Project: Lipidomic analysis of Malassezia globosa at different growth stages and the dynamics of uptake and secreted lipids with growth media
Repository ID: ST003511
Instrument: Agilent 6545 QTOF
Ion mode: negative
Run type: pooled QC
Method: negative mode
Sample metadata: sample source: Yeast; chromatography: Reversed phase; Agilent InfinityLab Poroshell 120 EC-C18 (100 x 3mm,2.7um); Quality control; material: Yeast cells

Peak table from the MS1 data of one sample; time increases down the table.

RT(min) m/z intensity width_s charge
8.13 182.989 2.0e3 8 -
8.13 219.028 1.3e3 11 -
8.13 753.160 1.2e3 3 1
8.13 516.321 1.1e3 3 -
8.14 738.164 1.3e3 4 1
8.14 128.999 1.1e3 12 -
8.15 639.165 1.2e3 4 -
8.16 159.020 1.4e3 5 -
8.17 132.868 2.9e3 40 -
8.17 129.021 1.9e3 12 -
8.17 112.007 1.5e3 3 -
8.20 220.027 1.1e3 6 -
8.21 176.020 1.2e3 10 -
8.22 955.970 1.8e3 17 -
8.22 248.024 2.0e3 9 -
8.22 231.012 1.5e3 2 -
8.24 174.024 1.7e3 11 -
8.24 247.022 1.6e3 2 -
8.25 679.103 1.1e3 3 1
8.25 217.035 1.0e3 3 -
8.26 293.179 1.1e3 3 -
8.27 130.000 3.0e3 48 -
8.27 186.007 1.6e3 7 -
8.27 234.026 1.1e3 11 -
8.29 156.014 1.2e3 19 -
8.29 619.138 1.2e3 3 1
8.29 770.523 1.4e3 4 -
8.30 113.003 2.3e3 3 -
8.33 247.025 1.6e3 12 -
8.34 206.015 1.1e3 2 -
8.36 147.009 2.0e3 24 -
8.36 708.523 2.7e3 4 1
8.36 530.319 1.0e3 3 -
8.38 218.031 1.6e3 18 -
8.40 231.013 1.3e3 12 -
8.42 168.836 1.2e3 5 -
8.43 125.900 1.4e3 4 -
8.45 233.009 2.2e3 16 -
8.46 190.019 1.4e3 6 -
8.46 165.041 1.1e3 2 -
8.47 796.536 1.2e3 4 -
8.48 201.022 2.1e3 6 -
8.50 187.004 2.1e3 9 -
8.50 255.234 1.2e3 2 -
8.51 136.862 1.5e3 2 -
8.51 146.012 1.5e3 8 -
8.51 134.895 1.2e3 2 -
8.53 186.007 1.7e3 4 -
8.53 174.007 2.5e3 5 -
8.55 235.023 1.1e3 8 -
8.57 709.170 1.6e3 3 -
8.57 239.060 3.3e3 4 1
8.57 840.180 1.5e3 4 -
8.57 829.178 1.1e3 4 -
8.58 841.177 2.4e3 3 1
8.58 223.029 2.0e3 3 1
8.58 754.178 1.5e3 2 -
8.58 729.181 1.4e3 3 1
8.58 868.190 1.3e3 2 -
8.58 869.188 1.2e3 4 -
8.58 813.180 1.1e3 3 1
8.58 770.175 1.1e3 4 -
8.58 824.183 2.6e3 3 -
8.58 149.009 2.6e3 3 -
8.58 755.176 1.9e3 3 1
8.58 870.188 1.6e3 3 1
8.59 800.171 2.3e3 3 1
8.59 143.901 1.8e3 6 -
8.59 790.177 1.1e3 3 1
8.62 232.013 1.7e3 4 -
8.66 459.280 1.4e3 2 -
8.66 519.105 1.2e3 4 1
8.66 109.041 1.1e3 5 -
8.67 658.508 1.7e3 3 -
8.67 459.277 1.2e3 5 -
8.67 442.285 2.8e3 4 -
8.67 311.169 2.8e3 3 -
8.67 293.178 1.9e3 4 -
8.67 461.330 1.1e3 6 -
8.68 479.358 3.4e3 3 -
8.68 459.328 2.5e3 3 -
8.68 465.343 1.5e3 3 -
8.68 505.333 1.2e3 3 1
8.68 755.174 1.1e3 3 1
8.68 458.280 1.1e3 7 -
8.68 485.296 1.0e3 5 -
8.68 239.060 3.2e3 3 -
8.68 417.323 2.6e3 4 1
8.68 487.288 1.9e3 3 -
8.69 745.612 2.8e3 4 1
8.69 149.009 1.7e3 4 -
8.70 451.294 1.5e3 5 -
8.70 415.270 1.2e3 6 1
8.70 489.321 1.1e3 5 -
8.70 480.362 1.1e3 3 -
8.70 415.323 1.1e3 4 -
8.71 486.292 2.3e3 4 -
8.71 471.278 1.7e3 6 -
8.72 470.281 1.5e3 6 -
8.72 105.018 1.9e3 8 -
8.72 191.015 1.7e3 3 -
8.73 160.010 1.1e3 6 -
8.74 190.019 1.2e3 10 -
8.74 156.014 1.1e3 2 -
8.75 175.003 2.6e3 8 1
8.75 201.023 2.0e3 6 -
8.75 146.012 1.3e3 8 -
8.76 174.007 2.1e3 8 -
8.76 247.025 1.4e3 5 -
8.76 189.022 1.1e3 4 -
8.76 232.013 1.4e3 5 -
8.76 246.027 1.2e3 8 -
8.77 219.029 1.7e3 4 -
8.78 233.010 2.5e3 2 -
8.78 187.003 2.6e3 5 -
8.78 982.990 2.5e3 6 1
8.80 103.002 1.8e3 2 -
8.80 734.538 1.6e3 3 1
8.80 170.833 1.5e3 8 -
8.80 530.320 1.2e3 10 -
8.81 710.538 2.8e3 5 1
8.81 186.007 1.6e3 6 -
8.81 218.031 1.6e3 4 -
8.82 711.540 1.2e3 5 -
8.82 174.024 1.1e3 8 -
8.82 531.318 1.2e3 4 1
8.82 529.317 1.1e3 3 -
8.83 309.282 2.8e3 3 -
8.83 645.512 2.2e3 4 -
8.83 685.526 2.2e3 4 1
8.84 459.328 1.5e3 7 -
8.85 417.323 2.1e3 7 -
8.85 310.284 1.2e3 5 -
8.86 134.865 3.0e3 24 -
8.86 239.060 2.3e3 5 -
8.86 593.480 1.1e3 4 -
8.86 223.029 2.6e3 5 -
8.86 143.901 1.8e3 5 -
8.86 284.268 1.2e3 5 -
8.87 293.179 2.6e3 5 1
8.87 116.928 1.3e3 1 -
8.87 489.279 1.1e3 3 -
8.87 309.175 1.1e3 3 -
8.87 139.007 2.4e3 3 -
8.87 115.921 2.4e3 4 -
8.87 265.149 1.7e3 4 -
8.87 383.318 1.1e3 2 -
8.87 716.549 1.1e3 4 -
8.88 313.079 2.6e3 4 1
8.88 132.923 1.9e3 3 -
8.88 493.375 1.6e3 2 1
8.88 149.009 1.6e3 3 -
8.88 337.207 1.6e3 3 -
8.88 225.008 1.2e3 2 -
8.88 421.228 1.1e3 3 -
8.88 161.004 1.1e3 4 -
8.88 297.154 1.0e3 4 -
8.88 130.000 2.8e3 3 -
8.88 465.343 2.2e3 3 -
8.88 335.013 1.1e3 4 -
8.90 255.234 1.2e3 8 -
8.92 457.299 1.1e3 10 -
8.93 489.321 1.0e3 5 -
8.94 116.026 1.1e3 6 -
8.96 149.004 1.4e3 2 -
8.97 132.868 3.0e3 18 -
8.98 128.999 1.2e3 6 -
8.98 489.316 1.1e3 9 -
8.99 672.530 1.0e3 4 1
8.99 170.833 2.2e3 6 -
8.99 671.528 1.4e3 4 -
8.99 247.025 1.4e3 13 -
9.00 186.007 2.3e3 7 -
9.01 231.014 1.1e3 2 -
9.03 206.015 1.1e3 2 -
9.04 172.830 1.7e3 2 -
9.04 148.007 1.1e3 2 -
9.05 191.016 1.5e3 10 -
9.06 219.029 1.4e3 6 -
9.06 230.015 1.3e3 4 -
9.06 128.001 1.1e3 4 -
9.07 517.324 1.1e3 1 -
9.09 559.330 1.1e3 19 -
9.10 132.014 1.6e3 3 -
9.10 235.023 1.5e3 4 -
9.10 593.481 1.2e3 8 -
9.11 231.012 1.1e3 6 -
9.14 429.285 1.7e3 15 -
9.14 311.297 1.4e3 4 -
9.14 643.496 1.1e3 6 1
9.15 109.041 1.1e3 5 -
9.17 245.030 1.0e3 9 -
9.17 190.019 1.8e3 7 -
9.21 218.929 1.3e3 5 -
9.23 684.524 1.1e3 3 1
9.23 737.184 1.2e3 14 -
9.24 109.041 1.2e3 3 -
9.26 1033.917 1.3e3 2 -
9.27 293.180 1.3e3 4 -
9.27 786.175 1.2e3 5 -
9.27 811.184 2.8e3 4 1
9.27 810.186 1.5e3 5 -
9.27 168.836 1.2e3 3 -
9.27 828.182 1.1e3 3 1
9.28 782.174 2.5e3 5 -
9.28 713.184 1.9e3 4 1
9.28 147.008 1.8e3 3 -
9.31 246.027 1.5e3 21 -
9.31 217.035 1.2e3 2 -
9.34 669.511 1.9e3 6 -
9.39 232.013 2.0e3 4 -
9.39 190.019 1.4e3 2 -
9.42 161.005 1.1e3 8 -
9.42 247.025 1.4e3 23 -
9.47 694.159 1.2e3 9 -
9.50 220.028 1.1e3 7 -
9.51 193.011 1.0e3 2 -
9.52 112.007 1.5e3 7 -
9.52 235.023 1.2e3 2 -
9.52 221.024 1.1e3 2 -
9.53 128.998 1.3e3 2 -
9.53 753.124 1.1e3 8 -
9.54 105.017 1.5e3 5 -
9.55 125.899 1.4e3 3 -
9.57 693.157 1.7e3 4 -
9.65 166.041 1.4e3 4 -
9.66 844.192 1.1e3 3 -
9.67 899.200 3.3e3 4 -
9.67 898.202 2.3e3 4 -
9.67 829.196 1.9e3 4 1
9.67 914.197 1.8e3 3 -
9.67 784.190 1.4e3 2 1
9.67 900.200 3.1e3 4 1
9.67 915.197 2.2e3 3 1
9.67 803.198 1.7e3 4 -
9.67 149.009 1.6e3 4 -
9.67 804.199 1.4e3 4 1
9.67 943.207 1.4e3 4 1
9.67 845.189 1.3e3 4 1
9.67 942.208 1.3e3 3 -
9.67 828.198 1.2e3 4 -
9.67 885.184 1.1e3 4 1
9.67 415.323 1.0e3 7 -
9.68 783.188 1.6e3 4 -
9.68 167.039 1.2e3 4 -
9.69 313.079 2.1e3 4 -
9.70 115.921 2.0e3 4 -
9.73 231.012 1.0e3 6 -
9.73 593.481 1.1e3 10 -
9.74 149.005 1.1e3 2 -
9.75 107.025 1.2e3 2 -
9.77 177.002 1.1e3 2 -
9.77 191.016 1.6e3 9 -
9.77 451.294 1.1e3 10 -
9.79 147.009 2.9e3 5 -
9.79 134.894 1.1e3 2 -
9.81 136.863 1.5e3 7 -
9.81 177.016 1.3e3 3 -
9.82 105.017 1.4e3 8 -
9.83 159.022 1.1e3 10 -
9.84 175.021 1.8e3 5 -
9.85 234.027 1.2e3 3 -
9.85 206.014 1.1e3 18 -
9.89 104.021 1.1e3 4 -
9.90 143.901 1.5e3 4 -
9.91 730.548 1.8e3 4 1
9.91 109.041 1.5e3 3 -
9.92 293.180 1.2e3 4 -
9.92 772.537 1.8e3 3 1
9.92 800.546 1.1e3 4 1
9.93 1374.082 1.7e3 3 1
9.93 754.526 2.6e3 5 1
9.93 749.534 1.5e3 4 1
9.94 513.330 1.1e3 4 -
9.94 774.552 1.1e3 4 -
9.96 530.324 1.0e3 3 -
9.96 218.031 1.5e3 2 -
9.97 247.024 1.4e3 18 -
9.98 231.014 1.4e3 6 -
10.01 156.014 1.2e3 3 -
10.04 248.025 2.1e3 2 -
10.05 219.028 1.7e3 6 -
10.07 780.542 1.4e3 4 1
10.08 143.901 2.3e3 3 -
10.08 113.003 2.1e3 6 -
10.08 756.563 1.2e3 3 -
10.09 219.049 1.2e3 3 -
10.09 201.023 2.3e3 11 -
10.09 125.900 1.3e3 4 -
10.09 489.316 1.2e3 27 -
10.09 159.021 1.1e3 2 -
10.11 174.024 1.6e3 6 -
10.13 128.001 1.5e3 4 -
10.13 158.036 1.1e3 2 -
10.16 146.012 1.4e3 10 -
10.20 255.234 1.1e3 5 -
10.21 148.008 1.2e3 2 -
10.21 218.031 1.1e3 5 -
10.22 982.990 3.0e3 24 -
10.22 105.017 1.9e3 4 -
10.23 383.355 1.3e3 5 1
10.24 103.002 2.0e3 9 -
10.26 262.038 1.1e3 5 -
10.29 247.061 1.1e3 3 -
10.30 159.023 1.0e3 7 -
10.30 109.041 1.3e3 3 -
10.31 246.027 1.8e3 21 -
10.34 485.314 1.3e3 7 -
10.36 186.007 2.6e3 5 -
10.36 218.032 1.5e3 5 -
10.39 128.999 1.4e3 6 -
10.39 173.010 1.1e3 9 -
10.40 105.018 1.3e3 3 -
10.41 132.923 1.2e3 2 -
10.43 139.007 1.1e3 3 -
10.43 129.021 2.1e3 5 -
10.45 203.000 1.1e3 4 -
10.45 235.023 1.2e3 11 -
10.50 132.013 1.6e3 4 -
10.51 231.012 1.1e3 10 -
10.51 161.004 1.0e3 3 -
10.51 207.010 1.2e3 11 -
10.52 811.203 1.6e3 10 -
10.52 129.003 1.1e3 3 -
10.53 901.198 1.1e3 4 1
10.54 929.208 1.0e3 4 -
10.54 856.193 2.9e3 5 -
10.54 788.203 1.6e3 4 -
10.55 885.202 3.0e3 4 1
10.55 489.314 1.2e3 11 -
10.55 147.009 1.9e3 4 -
10.55 884.205 1.8e3 3 -
10.56 787.203 2.1e3 4 -
10.56 104.997 1.4e3 2 -
10.56 230.014 1.2e3 12 -
10.56 812.203 1.4e3 7 1
10.56 789.202 1.1e3 5 -
10.60 128.999 1.3e3 4 -
10.61 112.007 1.8e3 2 -
10.61 128.001 1.0e3 4 -
10.65 245.028 1.1e3 2 -
10.67 339.328 1.1e3 3 -
10.68 231.013 1.1e3 12 -
10.69 651.500 1.0e3 3 -
10.71 262.038 1.1e3 4 -
10.71 177.016 1.1e3 4 -
10.71 149.005 1.2e3 7 -
10.76 220.028 1.2e3 12 -
10.77 247.025 1.5e3 4 -
10.80 827.143 1.6e3 6 1
10.81 218.031 1.6e3 3 -
10.82 694.544 1.6e3 4 1
10.82 245.030 1.0e3 16 -
10.83 795.189 1.2e3 2 -
10.85 115.921 1.6e3 10 -
10.86 903.214 2.8e3 4 -
10.86 902.217 1.2e3 4 -
10.86 1017.225 1.5e3 4 1
10.86 858.208 1.5e3 5 1
10.86 987.217 1.1e3 5 -
10.87 314.080 2.1e3 3 -
10.87 988.217 1.7e3 4 -
10.87 224.029 1.6e3 4 -
10.87 225.026 1.4e3 3 -
10.87 961.212 1.2e3 4 1
10.87 918.211 1.1e3 4 -
10.87 315.077 1.1e3 3 -
10.87 904.215 2.5e3 3 1
10.87 877.217 2.3e3 4 1
10.87 149.009 1.9e3 4 -
10.87 293.179 1.5e3 10 -
10.87 1016.227 1.3e3 3 -
10.88 989.216 2.4e3 5 1
10.88 972.221 2.2e3 3 -
10.88 919.207 1.3e3 4 -
10.88 857.207 1.2e3 5 -
10.88 950.210 1.2e3 4 1
10.89 867.188 1.1e3 4 1
10.94 187.004 2.8e3 28 -
10.94 768.177 1.3e3 6 1
10.94 766.179 1.1e3 5 -
10.96 767.177 2.1e3 5 -
10.97 714.571 1.3e3 5 -
10.98 103.001 1.8e3 6 -
10.98 182.988 1.7e3 3 -
11.04 230.014 1.2e3 6 -
11.05 104.998 1.3e3 4 -
11.07 174.024 1.6e3 18 -
11.10 109.041 1.2e3 4 -
11.11 247.023 1.3e3 3 -
11.11 177.002 1.1e3 3 -
11.11 129.021 2.4e3 10 -
11.12 191.016 1.6e3 7 -
11.12 146.012 1.3e3 3 -
11.12 105.017 1.2e3 4 -
11.16 249.021 1.8e3 23 -
11.17 160.008 1.1e3 4 -
11.17 601.485 1.3e3 5 -
11.20 173.011 1.1e3 8 -
11.21 231.013 1.1e3 8 -
